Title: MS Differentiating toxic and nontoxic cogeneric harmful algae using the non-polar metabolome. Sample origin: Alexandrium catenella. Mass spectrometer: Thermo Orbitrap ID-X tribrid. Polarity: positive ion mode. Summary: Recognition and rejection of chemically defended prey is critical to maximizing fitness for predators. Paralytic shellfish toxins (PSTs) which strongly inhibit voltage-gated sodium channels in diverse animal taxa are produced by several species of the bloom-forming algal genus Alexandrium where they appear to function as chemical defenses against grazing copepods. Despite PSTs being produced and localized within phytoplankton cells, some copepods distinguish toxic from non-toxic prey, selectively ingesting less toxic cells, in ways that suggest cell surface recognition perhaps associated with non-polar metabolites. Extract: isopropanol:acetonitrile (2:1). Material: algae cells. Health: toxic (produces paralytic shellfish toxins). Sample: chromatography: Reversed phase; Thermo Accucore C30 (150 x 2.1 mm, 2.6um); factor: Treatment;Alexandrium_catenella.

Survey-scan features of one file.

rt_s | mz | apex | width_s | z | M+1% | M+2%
340 | 612.556 | 6.6e5 | 4 | 1 | 37 | -
340 | 567.498 | 4.4e5 | 4 | 1 | 39 | -
340 | 1048.000 | 1.3e6 | 4 | 1 | 73 | 31
340 | 1069.982 | 7.9e5 | 6 | 1 | 67 | 35
340 | 657.468 | 7.0e5 | 6 | 1 | 39 | -
340 | 605.454 | 6.3e5 | 5 | 1 | 32 | -
340 | 339.289 | 6.2e5 | 4 | 1 | 21 | -
340 | 285.242 | 5.8e5 | 4 | - | - | -
340 | 1018.713 | 4.7e5 | 13 | - | - | -
341 | 1042.792 | 1.6e6 | 4 | 1 | 67 | 23
341 | 962.011 | 1.1e6 | 6 | 1 | 72 | 31
341 | 526.567 | 1.0e6 | 7 | - | - | -
341 | 902.687 | 3.9e5 | 4 | 1 | 68 | -
341 | 507.525 | 2.5e6 | 4 | 1 | 33 | 7
341 | 715.527 | 1.6e6 | 5 | 1 | 54 | 17
341 | 1134.854 | 1.2e6 | 4 | 1 | 67 | 28
341 | 503.491 | 7.8e5 | 7 | 1 | 42 | -
341 | 1070.823 | 5.8e5 | 4 | 1 | 70 | 31
341 | 872.790 | 5.1e5 | 6 | 1 | 36 | -
341 | 525.547 | 5.0e5 | 6 | - | - | -
342 | 1064.707 | 2.1e6 | 4 | 1 | 63 | 24
342 | 738.603 | 5.6e5 | 5 | 1 | 55 | -
342 | 1114.849 | 4.9e5 | 5 | 1 | 79 | 29
342 | 554.598 | 4.8e5 | 7 | 1 | 47 | -
343 | 594.630 | 1.4e6 | 4 | 1 | 45 | -
343 | 608.645 | 7.5e5 | 4 | 1 | 53 | -
343 | 921.538 | 5.9e5 | 5 | 1 | 74 | -
343 | 1139.810 | 5.5e5 | 4 | 1 | 84 | 34
343 | 665.512 | 9.5e5 | 4 | 1 | 41 | 13
343 | 988.724 | 7.2e5 | 6 | 1 | 66 | 19
343 | 634.541 | 7.2e5 | 6 | 1 | 52 | -
343 | 1058.802 | 7.0e5 | 4 | 1 | 60 | 34
343 | 665.533 | 4.1e5 | 4 | 1 | 48 | -
344 | 660.556 | 3.2e6 | 5 | 1 | 46 | 11
344 | 1420.050 | 9.4e5 | 4 | 1 | 122 | 69
344 | 1507.156 | 4.4e5 | 3 | 1 | 91 | 67
344 | 1072.818 | 3.8e5 | 4 | 1 | 99 | -
344 | 849.517 | 2.1e6 | 4 | 1 | 80 | 16
344 | 936.622 | 6.1e5 | 5 | 1 | 83 | 25
345 | 788.625 | 1.4e6 | 4 | 1 | 51 | 17
345 | 848.640 | 5.1e5 | 5 | 1 | 50 | -
345 | 1528.022 | 4.9e5 | 3 | 1 | 122 | 85
346 | 924.729 | 3.1e6 | 6 | 1 | 56 | 20
346 | 1878.089 | 2.9e6 | 4 | 1 | 149 | -
346 | 766.577 | 2.5e6 | 7 | 1 | 56 | 14
346 | 910.523 | 7.0e5 | 4 | 1 | 33 | -
346 | 1043.670 | 6.3e5 | 6 | 1 | 39 | 12
346 | 1900.071 | 5.4e5 | 4 | 1 | 141 | -
346 | 1965.194 | 4.4e5 | 4 | 1 | 184 | -
346 | 1029.518 | 4.4e5 | 7 | 1 | 73 | 19
346 | 982.771 | 4.3e5 | 9 | 1 | 79 | 26
346 | 1054.684 | 4.2e5 | 6 | 1 | 70 | 30
346 | 924.693 | 4.1e5 | 3 | 1 | 56 | -
346 | 814.641 | 1.6e6 | 5 | - | - | -
346 | 912.693 | 5.7e5 | 4 | 1 | 61 | 18
346 | 900.672 | 4.7e5 | 8 | 1 | 76 | -
346 | 1846.063 | 3.8e5 | 4 | 1 | 160 | -
347 | 1029.662 | 4.3e5 | 6 | 1 | 64 | -
348 | 1038.739 | 3.7e6 | 4 | 1 | 62 | 25
348 | 1108.817 | 3.5e6 | 5 | 1 | 74 | 32
348 | 686.572 | 3.4e6 | 4 | 1 | 41 | 12
348 | 1122.833 | 2.4e6 | 4 | 1 | 89 | 36
348 | 815.644 | 9.3e5 | 5 | - | - | -
348 | 691.527 | 5.5e5 | 5 | 1 | 45 | -
348 | 820.687 | 4.6e5 | 4 | 1 | 65 | -
349 | 1066.770 | 1.5e6 | 4 | 1 | 63 | 33
349 | 1043.695 | 8.2e5 | 4 | 1 | 79 | 26
351 | 758.222 | 3.2e6 | 4 | 1 | 57 | 43
351 | 826.598 | 5.0e5 | 5 | 1 | 60 | 17
352 | 615.496 | 9.3e5 | 4 | 1 | 37 | 10
352 | 984.606 | 8.2e5 | 4 | 1 | 71 | 29
352 | 610.541 | 1.8e6 | 4 | 1 | 47 | 9
353 | 507.525 | 5.7e5 | 5 | - | - | -
353 | 594.630 | 4.3e5 | 5 | 1 | 38 | -
353 | 974.539 | 4.2e5 | 4 | 1 | 65 | 23
355 | 648.713 | 4.3e5 | 8 | 1 | 48 | 11
356 | 636.556 | 9.8e5 | 4 | 1 | 39 | 8
356 | 641.512 | 4.1e5 | 4 | 1 | 41 | -
357 | 1056.807 | 3.8e5 | 6 | 1 | 62 | 23
359 | 393.298 | 4.0e5 | 20 | - | - | -
359 | 958.771 | 8.8e5 | 4 | 1 | 65 | 24
359 | 972.786 | 6.1e5 | 4 | 1 | 76 | 21
359 | 888.692 | 4.6e5 | 5 | 1 | 59 | -
361 | 917.579 | 4.3e5 | 5 | 1 | 74 | 21
362 | 1070.823 | 4.3e5 | 5 | 1 | 75 | 30
363 | 1084.838 | 1.5e6 | 4 | 1 | 70 | 29
364 | 892.666 | 6.8e5 | 17 | - | - | -
365 | 1022.802 | 4.1e6 | 6 | 1 | 71 | 29
365 | 938.708 | 3.5e6 | 6 | 1 | 62 | 19
365 | 966.739 | 1.9e6 | 6 | 1 | 65 | 27
365 | 943.663 | 1.9e6 | 6 | 1 | 67 | 22
365 | 965.719 | 4.9e5 | 6 | 1 | 67 | 16
365 | 982.771 | 4.6e5 | 5 | 1 | 74 | 25
365 | 413.266 | 1.1e6 | 22 | 1 | 28 | -
366 | 893.670 | 3.8e5 | 16 | - | - | -
369 | 568.566 | 6.3e5 | 5 | 1 | 38 | -
369 | 923.637 | 9.6e5 | 12 | 1 | 62 | 19
369 | 897.622 | 4.4e5 | 10 | 1 | 68 | 23
370 | 1268.949 | 5.6e5 | 4 | 1 | 76 | 39
371 | 565.567 | 4.5e6 | 4 | 1 | 37 | 8
371 | 1404.913 | 3.0e6 | 4 | 1 | 94 | 40
371 | 918.682 | 1.6e6 | 12 | 1 | 72 | 15
371 | 946.713 | 8.7e5 | 9 | 1 | 69 | 24
371 | 610.625 | 8.3e5 | 6 | 1 | 35 | 11
371 | 852.614 | 5.3e5 | 5 | 1 | 65 | 19
371 | 904.702 | 3.9e5 | 4 | - | - | -
371 | 666.687 | 2.8e6 | 5 | 1 | 39 | 10
371 | 652.672 | 2.7e6 | 5 | 1 | 40 | 11
371 | 966.572 | 1.8e6 | 6 | - | - | -
371 | 970.580 | 1.8e6 | 5 | 1 | 39 | 11
371 | 989.561 | 1.4e6 | 5 | 1 | 68 | 19
371 | 1415.806 | 4.2e5 | 4 | 1 | 68 | 37
371 | 1409.869 | 4.1e5 | 4 | 1 | 77 | 43
372 | 907.522 | 9.0e5 | 4 | 1 | 70 | 23
372 | 636.556 | 7.1e5 | 5 | 1 | 36 | -
372 | 1432.832 | 4.9e5 | 4 | 1 | 101 | 38
372 | 876.671 | 5.5e5 | 7 | - | - | -
373 | 952.724 | 6.7e5 | 6 | 1 | 68 | 24
373 | 920.698 | 5.9e5 | 6 | - | - | -
373 | 957.679 | 5.4e5 | 6 | 1 | 59 | 26
373 | 907.643 | 5.1e5 | 13 | - | - | -
373 | 1046.745 | 4.0e5 | 13 | 1 | 73 | -
373 | 980.755 | 3.9e5 | 5 | 1 | 89 | 28
375 | 1048.818 | 4.8e5 | 6 | - | - | -
375 | 1066.722 | 2.5e6 | 4 | 1 | 58 | 18
375 | 837.516 | 7.6e5 | 4 | 1 | 59 | 16
375 | 983.695 | 6.2e5 | 4 | 1 | 65 | 23
375 | 936.771 | 5.1e5 | 4 | 1 | 73 | -
375 | 978.739 | 5.0e5 | 5 | 1 | 76 | -
375 | 1006.770 | 4.1e5 | 5 | 1 | 89 | -
377 | 793.578 | 6.8e5 | 4 | 2 | 88 | -
377 | 554.551 | 5.5e5 | 5 | 1 | 48 | -
377 | 906.680 | 4.9e5 | 4 | 1 | 47 | -
377 | 815.591 | 4.5e5 | 4 | 2 | 114 | -
379 | 925.488 | 1.4e6 | 4 | 1 | 65 | 41
379 | 943.498 | 3.8e6 | 4 | 1 | 73 | 39
379 | 959.493 | 1.5e6 | 4 | 1 | 69 | 39
379 | 1030.603 | 7.5e5 | 4 | 1 | 76 | 33
379 | 965.481 | 6.1e5 | 5 | 1 | 66 | 38
379 | 928.703 | 5.2e5 | 7 | - | - | -
379 | 874.656 | 5.2e5 | 8 | 1 | 56 | -
380 | 686.572 | 4.3e6 | 5 | 1 | 49 | 12
380 | 908.755 | 3.6e6 | 4 | 1 | 61 | 22
380 | 922.771 | 2.2e6 | 4 | 1 | 64 | 18
380 | 838.677 | 2.1e6 | 4 | 1 | 55 | 14
380 | 866.708 | 1.3e6 | 4 | 1 | 55 | 20
380 | 843.632 | 1.0e6 | 4 | 1 | 42 | 17
380 | 984.786 | 6.0e5 | 4 | 1 | 59 | 20
380 | 970.750 | 5.9e5 | 7 | 1 | 73 | -
380 | 905.627 | 4.7e5 | 7 | 1 | 55 | -
380 | 914.708 | 4.4e5 | 4 | 1 | 55 | -
380 | 644.561 | 3.9e5 | 4 | 1 | 34 | -
380 | 1110.854 | 3.9e5 | 4 | 1 | 72 | 34
380 | 900.671 | 8.7e5 | 7 | 1 | 66 | -
380 | 714.603 | 5.5e5 | 4 | 1 | 43 | -
381 | 691.527 | 1.2e6 | 6 | 1 | 49 | -
381 | 1571.053 | 8.6e5 | 4 | 1 | 97 | 52
381 | 900.729 | 6.3e5 | 4 | 1 | 45 | 20
381 | 907.643 | 4.7e5 | 4 | - | - | -
381 | 938.708 | 1.5e6 | 4 | 1 | 73 | 14
381 | 966.739 | 7.4e5 | 4 | 1 | 82 | -
381 | 1096.839 | 4.3e5 | 6 | 1 | 86 | -
381 | 906.719 | 4.0e5 | 3 | 1 | 64 | -
382 | 1008.786 | 2.3e6 | 4 | 1 | 68 | 12
382 | 1022.802 | 1.4e6 | 4 | 1 | 70 | 28
382 | 480.514 | 9.6e5 | 5 | 1 | 40 | -
382 | 943.663 | 5.9e5 | 4 | 1 | 74 | -
383 | 1034.802 | 2.8e6 | 4 | 1 | 68 | 23
383 | 964.724 | 2.1e6 | 4 | 1 | 62 | 15
383 | 1048.818 | 1.7e6 | 4 | 1 | 70 | 27
383 | 992.755 | 9.7e5 | 4 | 1 | 63 | 19
383 | 969.679 | 7.2e5 | 4 | 1 | 70 | -
384 | 905.641 | 5.8e5 | 4 | 1 | 48 | -
384 | 866.630 | 3.8e5 | 4 | 1 | 67 | -
384 | 906.661 | 3.1e6 | 4 | 1 | 65 | 23
384 | 883.585 | 2.7e6 | 4 | 1 | 63 | 21
384 | 962.723 | 8.1e5 | 4 | 1 | 64 | -
385 | 1054.684 | 2.4e6 | 4 | 1 | 73 | 25
385 | 1068.700 | 1.6e6 | 4 | 1 | 98 | 25
385 | 948.708 | 1.2e6 | 4 | 1 | 73 | 26
385 | 966.572 | 7.4e5 | 5 | - | - | -
385 | 989.561 | 6.3e5 | 4 | 1 | 85 | 23
385 | 892.745 | 6.0e5 | 4 | 1 | 59 | -
385 | 1070.823 | 1.5e6 | 5 | 1 | 87 | 29
385 | 970.580 | 5.8e5 | 4 | 1 | 40 | -
385 | 1092.738 | 5.6e5 | 4 | 1 | 67 | 35
385 | 911.745 | 4.7e5 | 4 | 1 | 80 | 32
386 | 738.625 | 4.8e5 | 5 | - | - | -
386 | 962.802 | 4.3e5 | 3 | 1 | 65 | -
386 | 857.648 | 7.7e5 | 4 | 1 | 50 | 16
386 | 852.693 | 6.9e5 | 5 | 1 | 52 | 19
386 | 949.790 | 5.9e5 | 4 | 1 | 32 | -
387 | 832.241 | 1.6e6 | 4 | 1 | 59 | 44
387 | 883.664 | 1.4e6 | 4 | 1 | 58 | 16
387 | 906.740 | 7.2e5 | 4 | 1 | 68 | -
387 | 904.702 | 5.3e5 | 4 | - | - | -
387 | 854.630 | 4.2e5 | 6 | 1 | 75 | 23
387 | 591.496 | 2.5e6 | 3 | 1 | 35 | 7
387 | 878.708 | 1.4e6 | 4 | 1 | 53 | 9
387 | 1160.003 | 1.4e6 | 3 | 1 | 75 | 29
387 | 1072.760 | 4.1e5 | 9 | - | - | -
387 | 1162.885 | 4.0e5 | 4 | 1 | 88 | 44
387 | 974.802 | 3.9e5 | 6 | 1 | 55 | -
388 | 1066.755 | 1.0e6 | 4 | 1 | 62 | 22
388 | 890.708 | 9.5e5 | 4 | 1 | 56 | -
388 | 960.786 | 5.4e5 | 5 | 1 | 64 | -
388 | 1186.018 | 3.6e6 | 3 | 1 | 84 | 32
388 | 586.541 | 1.6e6 | 4 | 1 | 34 | 9
388 | 920.698 | 9.0e5 | 8 | 1 | 58 | -
388 | 1181.063 | 7.8e5 | 3 | 1 | 95 | 30
389 | 577.519 | 3.5e6 | 3 | 1 | 34 | 8
389 | 1207.078 | 2.7e6 | 3 | 1 | 78 | 34
389 | 946.713 | 1.7e6 | 16 | 1 | 69 | -
389 | 313.274 | 8.0e5 | 3 | 1 | 18 | -
389 | 1104.063 | 7.8e5 | 3 | 1 | 75 | -
389 | 685.499 | 7.6e5 | 4 | 1 | 47 | -
389 | 640.588 | 6.7e5 | 3 | 1 | 51 | -
389 | 899.818 | 5.8e5 | 3 | 1 | 54 | -
389 | 595.530 | 5.6e5 | 3 | 1 | 32 | -
389 | 633.486 | 4.4e5 | 4 | 1 | 45 | -
389 | 1002.833 | 4.2e5 | 3 | 1 | 67 | -
390 | 610.661 | 3.0e6 | 4 | 1 | 42 | 10
390 | 940.723 | 1.4e6 | 4 | 1 | 56 | 15
390 | 922.713 | 1.3e6 | 10 | 1 | 70 | -
390 | 876.671 | 8.6e5 | 6 | 1 | 61 | -
390 | 748.609 | 7.6e5 | 4 | 1 | 50 | -
390 | 1248.901 | 5.9e5 | 3 | 1 | 88 | 37
390 | 872.698 | 4.8e5 | 5 | 1 | 45 | -
390 | 1024.818 | 4.8e5 | 4 | 1 | 63 | -
390 | 766.635 | 4.6e5 | 3 | 1 | 57 | -
390 | 743.559 | 1.5e6 | 4 | 1 | 52 | 15
390 | 339.289 | 8.1e5 | 4 | 1 | 28 | -
390 | 1010.802 | 6.4e5 | 4 | 1 | 73 | -
391 | 1238.049 | 3.3e6 | 3 | 1 | 74 | 32
391 | 902.687 | 1.6e6 | 7 | 1 | 59 | -
391 | 622.661 | 9.0e5 | 4 | 1 | 38 | -
391 | 1233.094 | 6.5e5 | 3 | 1 | 82 | 39
391 | 903.563 | 5.8e5 | 4 | 1 | 63 | 21
391 | 816.614 | 5.0e5 | 4 | 1 | 64 | -
391 | 951.668 | 4.7e5 | 14 | 1 | 76 | -
391 | 643.527 | 3.9e6 | 3 | 1 | 40 | 7
391 | 864.692 | 2.3e6 | 4 | 1 | 62 | 13
391 | 535.556 | 1.6e6 | 4 | 1 | 36 | 7
391 | 603.535 | 1.2e6 | 3 | 1 | 46 | -
391 | 748.567 | 8.3e5 | 8 | 1 | 55 | -
391 | 908.755 | 7.3e5 | 3 | 1 | 39 | -
391 | 838.677 | 6.4e5 | 4 | 1 | 72 | 20
391 | 636.677 | 5.9e5 | 4 | 1 | 37 | -
391 | 736.609 | 5.2e5 | 6 | 1 | 60 | -
391 | 792.650 | 4.3e5 | 4 | 1 | 55 | -
391 | 774.624 | 4.1e5 | 5 | 1 | 47 | -
391 | 693.564 | 3.9e5 | 4 | 1 | 44 | -
392 | 934.770 | 2.0e6 | 4 | 1 | 61 | 21
392 | 948.786 | 1.2e6 | 4 | 1 | 77 | 21
392 | 769.574 | 1.1e6 | 4 | 1 | 58 | 14
392 | 1264.065 | 7.1e5 | 4 | 1 | 104 | 56
392 | 869.648 | 4.8e5 | 6 | - | - | -
392 | 895.621 | 2.4e6 | 4 | 1 | 69 | 25
392 | 936.728 | 6.0e5 | 4 | 1 | 61 | -
392 | 1006.807 | 6.0e5 | 3 | 1 | 62 | -
392 | 1032.822 | 5.1e5 | 3 | 1 | 83 | -
392 | 892.724 | 4.7e5 | 4 | 1 | 84 | 22
393 | 918.697 | 1.3e6 | 3 | 1 | 75 | -
393 | 1304.882 | 8.4e5 | 5 | 1 | 86 | 40
393 | 962.744 | 7.4e5 | 3 | 1 | 62 | -
393 | 848.719 | 4.9e5 | 4 | 1 | 72 | -
393 | 742.656 | 5.4e5 | 3 | 1 | 74 | -
393 | 832.703 | 4.5e5 | 6 | 1 | 73 | -
393 | 767.580 | 4.4e5 | 4 | 1 | 33 | -
393 | 791.790 | 4.3e5 | 4 | 1 | 51 | -
393 | 790.656 | 3.9e5 | 3 | 1 | 39 | -
394 | 908.677 | 2.7e6 | 4 | 1 | 57 | -
394 | 768.671 | 1.0e6 | 4 | 1 | 46 | -
394 | 973.509 | 8.5e5 | 3 | 1 | 55 | 28
394 | 1121.726 | 6.5e5 | 3 | 1 | 62 | -
394 | 840.671 | 6.3e5 | 4 | 1 | 49 | -
394 | 826.713 | 4.2e5 | 4 | 1 | 35 | -
395 | 885.601 | 2.5e6 | 4 | 1 | 58 | 26
395 | 762.625 | 9.6e5 | 5 | 1 | 54 | -
395 | 932.695 | 3.7e6 | 3 | 1 | 58 | 19
395 | 950.723 | 1.8e6 | 3 | 1 | 57 | 21
395 | 892.645 | 9.8e5 | 3 | 1 | 81 | 20
395 | 964.739 | 7.5e5 | 4 | 1 | 66 | -
395 | 1096.839 | 7.1e5 | 3 | 1 | 87 | -
395 | 907.657 | 5.9e5 | 3 | 1 | 36 | -
395 | 1016.740 | 5.6e5 | 4 | 1 | 65 | -
395 | 1112.870 | 4.3e5 | 4 | 1 | 56 | -
395 | 866.687 | 4.2e5 | 4 | 1 | 57 | -
396 | 832.645 | 7.6e5 | 4 | 1 | 62 | -
396 | 874.692 | 7.5e5 | 3 | 1 | 50 | -
396 | 1090.755 | 6.8e5 | 4 | 1 | 73 | -
396 | 1000.682 | 6.3e5 | 3 | 1 | 50 | -
396 | 788.640 | 4.3e5 | 4 | - | - | -
396 | 916.724 | 1.1e6 | 3 | 1 | 54 | -
396 | 809.569 | 1.0e6 | 3 | 1 | 58 | -
396 | 977.684 | 9.4e5 | 7 | 1 | 79 | 28
396 | 942.739 | 7.0e5 | 9 | - | - | -
396 | 1142.787 | 4.6e5 | 4 | 1 | 92 | 54
396 | 825.582 | 4.4e5 | 3 | 2 | 94 | -
396 | 1012.818 | 4.2e5 | 4 | 1 | 63 | -
397 | 986.802 | 9.5e5 | 4 | 1 | 74 | 24
397 | 1000.817 | 6.5e5 | 4 | 1 | 68 | -
397 | 886.713 | 1.3e6 | 5 | 1 | 60 | 27
397 | 748.567 | 7.3e5 | 4 | 1 | 64 | -
397 | 948.728 | 5.8e5 | 4 | - | - | -
397 | 1204.933 | 5.0e5 | 3 | 1 | 78 | 31
398 | 1194.785 | 3.4e6 | 4 | 1 | 73 | 28
398 | 994.771 | 1.3e6 | 4 | - | - | -
398 | 928.760 | 1.1e6 | 3 | 1 | 65 | -
398 | 1040.797 | 4.0e5 | 3 | 1 | 64 | -
398 | 971.695 | 2.0e6 | 3 | 1 | 70 | 28
398 | 807.593 | 1.5e6 | 4 | 2 | 124 | -
398 | 822.682 | 4.1e5 | 4 | 1 | 56 | -
399 | 1020.786 | 1.9e6 | 3 | 1 | 77 | 15
399 | 997.710 | 1.8e6 | 3 | 1 | 58 | 20
399 | 1369.821 | 8.9e5 | 4 | 1 | 80 | 39
399 | 1386.848 | 8.3e5 | 4 | 1 | 79 | 37
399 | 1242.860 | 7.7e5 | 3 | 1 | 95 | 46
399 | 921.701 | 6.8e5 | 4 | - | - | -
399 | 862.656 | 4.6e5 | 4 | 1 | 83 | -
399 | 1020.769 | 4.4e5 | 3 | - | - | -
400 | 798.640 | 2.7e6 | 5 | 1 | 53 | 16
400 | 1148.870 | 1.1e6 | 3 | 1 | 100 | 38
400 | 1000.760 | 9.5e5 | 7 | - | - | -
400 | 862.713 | 7.6e5 | 3 | 1 | 75 | -
400 | 1048.818 | 5.5e5 | 4 | 1 | 68 | -
400 | 932.792 | 4.2e5 | 4 | 1 | 64 | -
400 | 688.609 | 4.1e5 | 7 | 1 | 53 | -
400 | 972.729 | 4.0e6 | 9 | 1 | 64 | 22
400 | 1599.084 | 3.5e6 | 4 | 1 | 107 | 53
400 | 1099.709 | 1.3e6 | 4 | 1 | 68 | 22
400 | 1188.850 | 8.7e5 | 3 | 1 | 70 | 23
400 | 1582.138 | 4.9e5 | 3 | 1 | 82 | 54
400 | 984.765 | 4.3e5 | 4 | 1 | 83 | -
400 | 1092.771 | 4.2e5 | 3 | 1 | 67 | -
401 | 956.734 | 2.5e6 | 9 | 1 | 63 | 23
401 | 930.718 | 1.3e6 | 8 | 1 | 80 | -
401 | 924.729 | 1.1e6 | 5 | - | - | -
401 | 914.724 | 8.4e5 | 2 | - | - | -
401 | 1121.691 | 5.2e5 | 3 | 1 | 62 | -
401 | 995.763 | 4.1e5 | 2 | - | - | -
401 | 858.661 | 1.4e6 | 3 | 1 | 76 | 19
401 | 900.708 | 1.3e6 | 3 | 1 | 66 | 17
401 | 835.585 | 1.1e6 | 3 | 1 | 48 | -
401 | 904.703 | 1.0e6 | 7 | 1 | 78 | -
401 | 1120.769 | 9.6e5 | 4 | 1 | 67 | -
401 | 740.640 | 9.5e5 | 3 | 1 | 55 | -
401 | 878.687 | 3.9e5 | 8 | 1 | 64 | -
402 | 906.260 | 4.3e6 | 3 | 1 | 78 | 44
402 | 990.754 | 3.6e6 | 2 | 1 | 69 | -
402 | 872.698 | 1.4e6 | 8 | 1 | 58 | 25
402 | 933.672 | 1.2e6 | 3 | 1 | 69 | -
402 | 766.656 | 1.2e6 | 3 | 1 | 61 | 18
402 | 948.729 | 1.1e6 | 7 | 1 | 68 | -
402 | 928.702 | 1.1e6 | 6 | 1 | 65 | -
402 | 842.629 | 9.3e5 | 3 | 1 | 73 | -
402 | 898.714 | 8.1e5 | 4 | - | - | -
402 | 1024.796 | 5.6e5 | 4 | 1 | 90 | -
402 | 919.663 | 4.0e5 | 3 | - | - | -
402 | 904.761 | 4.0e5 | 2 | - | - | -
402 | 954.718 | 1.6e6 | 7 | 1 | 58 | -
402 | 894.661 | 7.5e5 | 3 | 1 | 65 | -
402 | 903.691 | 7.3e5 | 4 | - | - | -
403 | 806.630 | 1.7e6 | 3 | 1 | 47 | -
403 | 1190.917 | 1.3e6 | 4 | 1 | 87 | 30
403 | 887.569 | 3.6e6 | 4 | 1 | 69 | -
403 | 1138.834 | 2.3e6 | 4 | 1 | 72 | 32
403 | 1272.838 | 8.8e5 | 3 | 1 | 50 | -
403 | 1801.356 | 6.2e5 | 2 | 1 | 151 | -
403 | 788.640 | 5.0e5 | 4 | 1 | 60 | -
403 | 920.620 | 3.9e5 | 3 | - | - | -
404 | 593.598 | 3.1e6 | 4 | 1 | 46 | -
404 | 1289.864 | 1.9e6 | 3 | 1 | 68 | 20
404 | 694.719 | 1.7e6 | 4 | 1 | 53 | -
404 | 782.645 | 1.1e6 | 5 | 1 | 55 | 23
404 | 1155.861 | 6.3e5 | 3 | 1 | 63 | -
404 | 1824.450 | 5.6e5 | 2 | 1 | 113 | -
404 | 680.703 | 2.4e6 | 4 | 1 | 50 | 7
404 | 1118.787 | 2.2e6 | 3 | 1 | 57 | -
404 | 1787.418 | 2.0e6 | 3 | 1 | 116 | 99
404 | 920.755 | 2.0e6 | 3 | 1 | 57 | 19
404 | 1761.403 | 1.4e6 | 3 | 1 | 114 | 105
404 | 1238.866 | 1.4e6 | 4 | 1 | 84 | 38
404 | 1407.005 | 1.1e6 | 3 | 1 | 92 | 48
404 | 1255.892 | 7.3e5 | 2 | 1 | 75 | -
404 | 1002.698 | 5.8e5 | 3 | 1 | 67 | -
404 | 874.656 | 5.3e5 | 5 | 1 | 54 | -
404 | 814.656 | 4.8e5 | 3 | 1 | 42 | -
405 | 950.802 | 4.2e6 | 3 | 1 | 61 | 21
405 | 897.680 | 2.0e6 | 3 | 1 | 58 | -
405 | 856.645 | 1.3e6 | 4 | 1 | 84 | 17
405 | 871.664 | 1.2e6 | 3 | 1 | 61 | 20
405 | 812.698 | 9.8e5 | 4 | 1 | 69 | -
405 | 802.656 | 9.5e5 | 4 | 1 | 44 | -
405 | 1026.776 | 8.5e5 | 5 | 1 | 74 | -
405 | 900.672 | 8.5e5 | 4 | 1 | 65 | -
405 | 856.703 | 8.1e5 | 3 | - | - | -
405 | 930.661 | 7.8e5 | 4 | 1 | 57 | -
405 | 919.736 | 6.5e5 | 4 | - | - | -
405 | 1098.854 | 6.1e5 | 3 | 1 | 64 | -
